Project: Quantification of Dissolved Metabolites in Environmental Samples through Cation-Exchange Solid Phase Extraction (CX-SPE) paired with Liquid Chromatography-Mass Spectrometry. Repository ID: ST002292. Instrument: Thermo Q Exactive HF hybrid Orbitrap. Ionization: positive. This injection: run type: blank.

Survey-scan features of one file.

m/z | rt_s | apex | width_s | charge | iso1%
110.072 | 599 | 4.9e5 | 4 | 1 | 6
99.092 | 599 | 4.6e5 | 4 | - | -
103.087 | 599 | 4.6e5 | 4 | - | -
109.076 | 599 | 4.5e5 | 4 | 1 | 8
140.082 | 599 | 4.5e5 | 4 | - | -
118.086 | 599 | 4.3e5 | 716 | - | -
102.067 | 599 | 4.2e5 | 3 | - | -
115.087 | 599 | 4.0e5 | 4 | - | -
154.097 | 599 | 4.0e5 | 4 | - | -
137.082 | 599 | 3.6e5 | 4 | - | -
128.118 | 599 | 3.5e5 | 3 | - | -
127.087 | 599 | 3.3e5 | 4 | - | -
136.087 | 599 | 3.1e5 | 4 | - | -
144.113 | 599 | 3.0e5 | 3 | - | -
169.108 | 599 | 3.0e5 | 3 | - | -
113.071 | 599 | 3.0e5 | 5 | - | -
151.098 | 599 | 3.0e5 | 4 | - | -
125.082 | 599 | 3.0e5 | 107 | - | -
153.113 | 599 | 2.9e5 | 3 | - | -
75.056 | 599 | 2.9e5 | 305 | - | -
122.071 | 599 | 2.8e5 | 4 | - | -
138.103 | 599 | 2.7e5 | 4 | - | -
165.114 | 599 | 2.7e5 | 4 | - | -
99.056 | 599 | 2.7e5 | 5 | - | -
163.098 | 599 | 2.6e5 | 4 | - | -
168.113 | 599 | 2.6e5 | 5 | - | -
150.103 | 599 | 2.4e5 | 4 | - | -
128.082 | 599 | 2.3e5 | 4 | - | -
123.067 | 599 | 2.3e5 | 3 | - | -
116.082 | 599 | 2.3e5 | 3 | - | -
100.087 | 599 | 2.2e5 | 4 | - | -
139.098 | 599 | 2.2e5 | 4 | - | -
117.066 | 599 | 2.2e5 | 4 | - | -
89.071 | 599 | 2.2e5 | 4 | - | -
155.093 | 599 | 2.2e5 | 3 | - | -
142.098 | 599 | 2.2e5 | 4 | - | -
117.102 | 599 | 2.1e5 | 4 | - | -
126.066 | 599 | 2.1e5 | 4 | - | -
145.097 | 599 | 2.1e5 | 4 | - | -
140.118 | 599 | 2.0e5 | 4 | - | -
99.067 | 599 | 2.0e5 | 3 | - | -
131.082 | 599 | 2.0e5 | 4 | - | -
149.082 | 599 | 1.9e5 | 4 | - | -
84.056 | 599 | 1.9e5 | 5 | - | -
156.113 | 599 | 1.8e5 | 3 | - | -
179.093 | 599 | 1.7e5 | 3 | - | -
167.093 | 599 | 1.7e5 | 4 | - | -
70.066 | 599 | 1.6e5 | 5 | - | -
183.124 | 599 | 1.6e5 | 3 | - | -
156.077 | 599 | 1.6e5 | 68 | - | -
114.066 | 599 | 1.6e5 | 4 | - | -
141.077 | 599 | 1.5e5 | 3 | - | -
127.098 | 599 | 1.5e5 | 3 | - | -
166.097 | 599 | 1.5e5 | 5 | - | -
190.109 | 599 | 1.5e5 | 4 | - | -
194.104 | 599 | 1.5e5 | 3 | - | -
195.124 | 599 | 1.5e5 | 4 | - | -
100.051 | 599 | 1.4e5 | 6 | - | -
178.109 | 599 | 1.4e5 | 3 | - | -
193.108 | 599 | 1.4e5 | 3 | - | -
164.093 | 599 | 1.3e5 | 3 | - | -
71.061 | 599 | 1.3e5 | 6 | - | -
141.102 | 599 | 1.3e5 | 4 | - | -
208.119 | 599 | 1.3e5 | 3 | - | -
167.129 | 599 | 1.3e5 | 3 | - | -
157.108 | 599 | 1.3e5 | 3 | - | -
170.129 | 599 | 1.2e5 | 6 | - | -
152.082 | 599 | 1.2e5 | 4 | - | -
139.087 | 599 | 1.2e5 | 4 | - | -
148.087 | 599 | 1.2e5 | 4 | - | -
170.093 | 599 | 1.2e5 | 6 | - | -
177.113 | 599 | 1.2e5 | 5 | - | -
129.066 | 599 | 1.1e5 | 138 | - | -
158.092 | 599 | 1.1e5 | 3 | - | -
184.108 | 599 | 1.1e5 | 3 | - | -
182.129 | 599 | 1.0e5 | 3 | - | -
138.066 | 599 | 1.0e5 | 4 | - | -
143.118 | 599 | 1.0e5 | 4 | - | -
196.119 | 599 | 1.0e5 | 3 | - | -
202.109 | 599 | 1.0e5 | 5 | - | -
168.069 | 599 | 1.0e5 | 17 | - | -
381.110 | 599 | 1.0e5 | 4 | - | -
175.098 | 599 | 9.9e4 | 4 | - | -
226.122 | 599 | 9.7e4 | 11 | - | -
146.092 | 599 | 9.6e4 | 4 | - | -
143.082 | 599 | 9.4e4 | 4 | - | -
198.124 | 599 | 9.3e4 | 6 | - | -
207.124 | 599 | 9.2e4 | 3 | - | -
412.390 | 599 | 9.1e4 | 4 | - | -
165.077 | 599 | 9.0e4 | 3 | - | -
204.125 | 599 | 8.5e4 | 6 | - | -
153.077 | 599 | 8.4e4 | 5 | - | -
157.097 | 599 | 8.3e4 | 5 | - | -
89.035 | 599 | 8.3e4 | 12 | - | -
108.056 | 599 | 8.1e4 | 5 | - | -
144.077 | 599 | 8.0e4 | 5 | - | -
123.092 | 599 | 7.9e4 | 5 | - | -
171.088 | 599 | 7.8e4 | 5 | - | -
160.108 | 599 | 7.7e4 | 4 | - | -
197.104 | 599 | 7.5e4 | 3 | - | -
139.123 | 599 | 7.4e4 | 6 | - | -
141.113 | 599 | 7.4e4 | 4 | - | -
232.120 | 599 | 7.2e4 | 8 | - | -
117.114 | 600 | 2.4e5 | 54 | - | -
60.058 | 605 | 5.0e5 | 81 | - | -
130.098 | 610 | 1.1e5 | 8 | - | -
105.045 | 611 | 7.9e4 | 22 | - | -
405.199 | 615 | 1.4e5 | 338 | - | -
130.047 | 618 | 7.2e5 | 12 | 1 | 2
174.011 | 618 | 8.7e4 | 11 | - | -
205.068 | 627 | 8.4e4 | 10 | - | -
117.114 | 636 | 2.1e5 | 7 | - | -
100.076 | 636 | 1.7e5 | 8 | - | -
213.094 | 636 | 8.9e4 | 11 | - | -
88.076 | 638 | 1.9e5 | 64 | - | -
60.058 | 639 | 4.7e5 | 7 | - | -
447.692 | 641 | 7.6e4 | 65 | - | -
252.144 | 641 | 7.2e4 | 79 | - | -
87.092 | 643 | 9.7e5 | 4 | - | -
130.123 | 643 | 2.5e5 | 140 | - | -
102.067 | 643 | 8.8e4 | 5 | - | -
114.103 | 643 | 7.8e4 | 4 | - | -
214.099 | 645 | 1.4e5 | 14 | - | -
87.092 | 648 | 1.6e6 | 4 | 1 | 5
73.077 | 648 | 1.1e6 | 4 | - | -
111.092 | 648 | 5.0e5 | 4 | - | -
85.077 | 648 | 3.2e5 | 4 | - | -
113.108 | 648 | 1.8e5 | 4 | - | -
114.103 | 648 | 1.1e5 | 4 | - | -
130.098 | 648 | 8.9e4 | 8 | - | -
117.114 | 651 | 1.9e5 | 26 | - | -
90.055 | 651 | 8.8e4 | 15 | - | -
105.045 | 658 | 7.7e4 | 277 | - | -
93.022 | 661 | 1.6e5 | 26 | - | -
117.114 | 670 | 1.7e5 | 10 | - | -
60.058 | 675 | 4.6e5 | 38 | - | -
87.092 | 680 | 6.9e5 | 4 | - | -
111.092 | 680 | 2.7e5 | 7 | - | -
113.108 | 680 | 9.8e4 | 9 | - | -
353.056 | 683 | 1.5e6 | 19 | 1 | 11
397.020 | 684 | 1.1e5 | 18 | 1 | 12
375.037 | 685 | 2.9e5 | 17 | 1 | 13
112.062 | 688 | 8.6e4 | 10 | - | -
100.076 | 690 | 2.2e5 | 640 | 1 | 7
60.058 | 691 | 5.0e5 | 18 | - | -
62.061 | 695 | 3.5e5 | 518 | - | -
90.055 | 706 | 8.2e4 | 15 | - | -
88.076 | 708 | 1.7e5 | 338 | - | -
365.106 | 712 | 1.6e5 | 17 | 1 | 15
218.936 | 717 | 8.8e4 | 112 | - | -
278.903 | 718 | 1.3e5 | 108 | - | -
140.959 | 719 | 7.6e4 | 224 | - | -
300.885 | 727 | 7.3e4 | 75 | - | -
87.092 | 729 | 2.8e5 | 7 | - | -
60.058 | 750 | 4.6e5 | 7 | - | -
60.058 | 758 | 4.8e5 | 8 | - | -
435.104 | 759 | 7.8e4 | 13 | - | -
377.146 | 761 | 1.2e6 | 12 | - | -
372.190 | 761 | 7.8e5 | 12 | - | -
399.128 | 761 | 1.8e5 | 12 | - | -
376.142 | 761 | 1.6e5 | 11 | - | -
179.035 | 761 | 1.5e5 | 295 | - | -
483.110 | 761 | 8.9e4 | 11 | - | -
588.232 | 761 | 7.6e4 | 11 | - | -
461.128 | 761 | 7.5e4 | 12 | - | -
371.187 | 762 | 1.1e5 | 11 | - | -
167.023 | 766 | 1.9e5 | 12 | - | -
189.005 | 767 | 3.5e5 | 12 | 1 | 4
173.031 | 767 | 2.0e5 | 13 | - | -
228.997 | 767 | 1.2e5 | 13 | - | -
216.995 | 767 | 1.1e5 | 12 | - | -
60.058 | 778 | 4.3e5 | 10 | - | -
60.058 | 795 | 4.7e5 | 22 | - | -
144.928 | 810 | 2.6e5 | 114 | - | -
60.058 | 824 | 4.6e5 | 14 | - | -
234.918 | 840 | 2.8e5 | 95 | - | -
60.058 | 842 | 4.8e5 | 34 | - | -
128.954 | 845 | 2.5e6 | 115 | 1 | 1
274.910 | 846 | 1.4e5 | 90 | - | -
168.946 | 849 | 2.2e5 | 110 | - | -
60.058 | 850 | 4.2e5 | 5 | - | -
268.947 | 861 | 2.1e5 | 14 | 1 | 8
287.991 | 861 | 2.0e5 | 15 | - | -
308.939 | 861 | 1.2e5 | 14 | - | -
140.986 | 861 | 1.0e5 | 67 | - | -
470.941 | 861 | 1.0e5 | 10 | 1 | 18
458.053 | 861 | 7.2e4 | 14 | 1 | 18
246.965 | 862 | 4.5e5 | 16 | 1 | 7
319.107 | 862 | 4.2e5 | 14 | 1 | 13
196.941 | 876 | 8.7e4 | 15 | - | -
156.948 | 878 | 1.7e5 | 15 | - | -
134.967 | 879 | 9.5e4 | 17 | - | -
276.898 | 879 | 9.1e4 | 14 | - | -
60.058 | 883 | 5.0e5 | 7 | - | -
204.913 | 884 | 2.1e5 | 17 | - | -
70.066 | 885 | 8.8e4 | 23 | - | -
112.062 | 885 | 7.4e4 | 11 | - | -
102.092 | 888 | 2.0e5 | 244 | - | -
117.114 | 889 | 2.7e5 | 62 | - | -
74.061 | 889 | 1.4e5 | 381 | - | -
60.058 | 891 | 5.7e5 | 6 | - | -
257.091 | 893 | 7.2e4 | 11 | - | -
60.064 | 894 | 1.9e6 | 854 | - | -
215.081 | 894 | 1.3e6 | 11 | - | -
137.983 | 894 | 2.0e5 | 16 | - | -
257.933 | 895 | 1.4e5 | 16 | - | -
133.028 | 895 | 9.6e4 | 12 | - | -
271.152 | 896 | 2.0e5 | 19 | 1 | 10
183.965 | 896 | 1.4e5 | 25 | - | -
473.976 | 896 | 1.1e5 | 26 | 1 | 9
240.906 | 896 | 8.0e4 | 17 | - | -
377.882 | 897 | 7.2e4 | 15 | - | -
272.144 | 898 | 1.2e5 | 23 | 1 | 14
270.148 | 899 | 2.0e6 | 19 | - | -
142.939 | 899 | 8.9e5 | 31 | - | -
262.888 | 899 | 8.8e5 | 21 | - | -
382.837 | 899 | 3.5e5 | 19 | - | -
354.026 | 899 | 1.5e5 | 49 | - | -
220.916 | 899 | 1.3e5 | 25 | - | -
278.862 | 899 | 1.1e5 | 19 | - | -
264.884 | 899 | 7.8e4 | 21 | - | -
502.787 | 900 | 1.4e5 | 18 | - | -
404.819 | 900 | 1.3e5 | 24 | - | -
340.865 | 900 | 8.9e4 | 23 | - | -
284.870 | 903 | 2.5e5 | 23 | - | -
60.058 | 904 | 5.1e5 | 6 | - | -
306.852 | 905 | 1.4e5 | 22 | - | -
164.921 | 906 | 9.3e5 | 106 | - | -
180.894 | 910 | 8.7e4 | 50 | - | -
204.913 | 912 | 2.8e5 | 390 | - | -
60.058 | 917 | 4.8e5 | 7 | - | -
87.056 | 922 | 2.0e5 | 366 | - | -
60.058 | 926 | 5.1e5 | 7 | - | -
60.058 | 931 | 4.9e5 | 4 | - | -
87.056 | 933 | 1.8e5 | 9 | - | -
60.058 | 941 | 5.4e5 | 10 | - | -
60.058 | 946 | 5.4e5 | 17 | - | -
97.992 | 953 | 1.1e5 | 296 | - | -
60.058 | 963 | 5.5e5 | 6 | - | -
60.058 | 974 | 5.4e5 | 10 | - | -
60.058 | 981 | 5.4e5 | 7 | - | -
60.058 | 987 | 5.3e5 | 11 | - | -
117.114 | 1012 | 2.3e5 | 302 | - | -
74.061 | 1015 | 1.3e5 | 143 | - | -
60.058 | 1029 | 5.6e5 | 63 | - | -
88.076 | 1062 | 1.2e5 | 29 | - | -
400.888 | 1062 | 7.2e4 | 234 | - | -
60.058 | 1063 | 5.2e5 | 8 | - | -
60.058 | 1099 | 5.3e5 | 17 | - | -
87.092 | 1103 | 1.9e5 | 4 | - | -
112.087 | 1110 | 1.6e5 | 59 | - | -
74.061 | 1124 | 1.5e5 | 72 | - | -
212.033 | 1130 | 7.5e4 | 385 | - | -
60.058 | 1147 | 5.5e5 | 52 | - | -
60.058 | 1158 | 5.0e5 | 7 | - | -
60.058 | 1182 | 5.5e5 | 31 | - | -
60.058 | 1200 | 5.7e5 | 28 | - | -
60.058 | 1243 | 5.6e5 | 29 | - | -
62.982 | 1243 | 4.1e5 | 387 | - | -
117.114 | 1259 | 1.8e5 | 55 | - | -
87.092 | 1259 | 9.9e4 | 10 | - | -
60.058 | 1269 | 5.2e5 | 10 | - | -
139.018 | 1270 | 2.1e5 | 394 | - | -
145.076 | 1270 | 1.0e5 | 349 | - | -
181.033 | 1270 | 8.5e4 | 250 | - | -
310.877 | 1274 | 8.8e4 | 224 | - | -
60.058 | 1279 | 5.3e5 | 11 | - | -
274.910 | 1282 | 2.1e5 | 223 | - | -
143.040 | 1283 | 9.3e4 | 175 | - | -
234.918 | 1284 | 3.9e5 | 265 | 1 | 3
168.946 | 1284 | 3.0e5 | 309 | - | -
270.885 | 1284 | 1.2e5 | 388 | - | -
202.922 | 1284 | 8.6e4 | 187 | - | -
144.927 | 1285 | 2.5e5 | 382 | - | -
87.056 | 1286 | 2.8e5 | 320 | - | -
60.058 | 1288 | 5.6e5 | 5 | - | -
128.954 | 1289 | 3.1e6 | 372 | 1 | 1
97.992 | 1289 | 2.0e5 | 310 | - | -
179.035 | 1289 | 1.7e5 | 250 | - | -
340.882 | 1289 | 8.7e4 | 185 | - | -
87.092 | 1292 | 7.5e5 | 4 | - | -
130.098 | 1292 | 6.2e5 | 3 | - | -
111.092 | 1292 | 5.0e5 | 4 | - | -
126.103 | 1292 | 4.1e5 | 4 | - | -
103.087 | 1292 | 3.3e5 | 6 | - | -
142.098 | 1292 | 1.4e5 | 4 | - | -
115.087 | 1292 | 1.2e5 | 4 | - | -
117.103 | 1292 | 1.1e5 | 4 | - | -
113.108 | 1292 | 8.8e4 | 79 | - | -
102.092 | 1293 | 3.0e5 | 132 | - | -
